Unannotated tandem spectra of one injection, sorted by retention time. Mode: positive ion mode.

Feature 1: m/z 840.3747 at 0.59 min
(454.1688,999) (453.1652,953) (558.4189,354) (502.3130,349) (425.1335,240) (426.1371,227) (541.3901,140)

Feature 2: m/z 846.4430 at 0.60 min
(415.2085,999) (432.2350,663) (846.4373,476) (119.0849,150) (281.1372,142) (135.0798,52)

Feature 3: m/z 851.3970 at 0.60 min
(437.1907,999) (851.3949,300) (415.2101,112)

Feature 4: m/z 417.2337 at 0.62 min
(119.0851,999) (120.0876,666) (121.0913,177) (397.1978,52) (117.0710,50) (135.0792,43)

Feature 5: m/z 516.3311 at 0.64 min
(454.1690,999) (462.2736,264) (102.1279,234) (516.3301,222) (417.2161,160)

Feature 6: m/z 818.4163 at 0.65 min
(616.4601,999) (415.2109,732) (432.2359,487) (454.1696,360) (599.4351,252) (516.3308,188) (387.1832,179) (818.4166,132) (119.0851,129) (462.2721,103)

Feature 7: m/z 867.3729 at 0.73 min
(453.1655,999) (867.3690,378) (454.5563,137) (454.2447,51) (454.7216,45) (454.0581,41)

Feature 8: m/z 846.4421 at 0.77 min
(415.2095,999) (432.2364,496) (846.4402,265) (119.0854,126) (281.1380,110)

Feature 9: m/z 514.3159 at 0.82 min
(473.2625,999) (474.2749,838) (415.2100,199) (514.3138,172) (429.2247,107) (457.2185,62) (397.1945,59) (119.0855,50) (135.0792,43)

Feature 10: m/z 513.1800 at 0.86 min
(453.1652,999) (513.1775,677) (487.2816,197) (487.3442,160) (471.1652,125) (379.1073,60)

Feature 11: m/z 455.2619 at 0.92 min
(59.0618,999) (438.3517,52)

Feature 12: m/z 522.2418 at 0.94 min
(449.1479,999) (393.0854,338) (455.1680,147) (522.2353,135) (337.0222,92) (455.2522,44) (260.9913,42) (509.2045,41)

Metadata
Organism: Homo sapiens
Material: plasma
Study: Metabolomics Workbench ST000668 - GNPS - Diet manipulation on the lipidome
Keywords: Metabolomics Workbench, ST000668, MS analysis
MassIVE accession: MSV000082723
